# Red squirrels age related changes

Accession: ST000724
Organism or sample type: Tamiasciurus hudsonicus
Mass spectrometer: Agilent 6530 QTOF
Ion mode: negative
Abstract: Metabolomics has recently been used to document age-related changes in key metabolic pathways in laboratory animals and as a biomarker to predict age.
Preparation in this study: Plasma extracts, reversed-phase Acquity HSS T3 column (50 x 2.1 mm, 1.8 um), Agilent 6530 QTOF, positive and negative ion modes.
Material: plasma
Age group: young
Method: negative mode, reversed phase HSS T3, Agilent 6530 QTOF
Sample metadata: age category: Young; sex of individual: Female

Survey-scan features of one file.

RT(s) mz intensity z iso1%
1357 321.203 1.3e4 1 16
1357 253.218 8.0e4 1 17
1357 413.307 2.7e4 1 28
1358 301.218 1.5e5 1 21
1358 552.368 1.0e5 1 31
1358 808.588 1.7e4 1 52
1358 542.339 1.6e4 1 29
1359 369.206 4.0e4 1 24
1359 331.228 3.1e4 1 24
1359 625.426 1.8e4 1 48
1360 824.583 5.6e4 1 50
1360 417.302 5.0e4 1 28
1360 647.508 3.4e4 1 48
1360 961.589 3.0e4 1 67
1360 633.493 2.9e4 1 44
1361 568.364 7.8e5 1 29
1362 480.311 1.0e6 1 26
1362 241.218 3.1e4 1 19
1363 850.597 2.3e4 1 58
1364 327.234 5.0e5 1 23
1364 826.597 4.1e4 1 51
1364 653.455 1.5e4 1 46
1364 303.234 1.5e6 1 22
1364 371.221 5.0e4 1 22
1364 629.456 2.9e4 1 40
1364 363.210 2.5e4 1 30
1364 395.222 1.8e4 1 28
1365 339.209 6.7e4 1 22
1365 802.598 6.2e4 1 51
1365 605.455 3.9e4 1 42
1365 401.291 2.4e4 1 25
1365 392.282 1.9e4 - -
1365 666.397 1.4e4 1 63
1365 279.234 5.1e6 1 21
1365 315.210 2.2e5 1 18
1365 311.169 9.9e4 1 20
1365 325.238 8.1e4 1 21
1365 559.474 6.8e4 1 40
1365 377.273 5.1e4 1 26
1365 116.928 2.7e4 - -
1365 397.204 2.5e4 - -
1365 452.187 2.1e4 1 35
1365 419.317 1.4e4 1 28
1366 347.221 1.3e5 1 20
1366 581.456 9.6e4 1 41
1366 387.254 7.7e4 1 25
1366 611.508 6.2e4 1 44
1366 506.326 5.6e4 1 30
1366 642.396 5.3e4 1 57
1366 594.378 5.2e4 1 32
1366 625.523 5.0e4 1 46
1366 379.158 4.1e4 1 35
1366 686.422 3.3e4 1 54
1366 828.612 2.9e4 1 46
1366 895.633 1.9e4 1 73
1366 398.133 5.6e4 1 32
1366 337.189 2.3e4 1 23
1366 649.444 1.7e4 - -
1368 267.233 6.0e4 1 18
1369 369.300 2.2e4 1 22
1369 552.367 1.3e4 1 31
1370 464.315 1.1e5 1 25
1370 582.379 8.6e4 1 31
1370 391.288 7.2e4 1 23
1370 572.349 1.4e4 1 32
1372 323.221 8.0e4 1 17
1372 533.456 4.3e4 1 34
1372 594.396 3.6e4 1 56
1372 638.423 3.2e4 - -
1372 313.191 2.5e4 1 17
1372 587.508 2.4e4 1 39
1372 391.208 1.4e4 - -
1373 255.234 1.1e6 1 17
1373 305.249 2.7e5 1 20
1373 374.133 7.3e4 1 27
1373 301.239 6.7e4 1 20
1373 466.331 6.0e4 - -
1373 601.520 5.3e4 1 43
1373 355.158 3.9e4 1 35
1373 291.209 2.9e4 1 18
1373 511.474 2.9e4 1 33
1373 445.333 2.3e4 1 29
1373 341.226 2.3e4 1 21
1373 554.383 2.1e4 1 30
1373 383.258 1.7e4 1 28
1373 373.236 1.7e4 - -
1373 428.187 1.7e4 - -
1373 583.469 1.3e4 - -
1373 329.250 4.3e5 1 22
1373 365.225 6.7e4 1 24
1373 397.236 3.5e4 1 25
1373 607.469 1.8e4 1 42
1377 381.257 5.0e4 1 29
1377 311.169 1.1e5 1 20
1377 381.174 6.9e4 1 33
1377 653.474 3.9e4 1 41
1377 417.224 2.4e4 1 22
1377 355.266 2.1e4 1 25
1377 522.286 1.6e4 1 34
1377 473.363 1.3e4 1 28
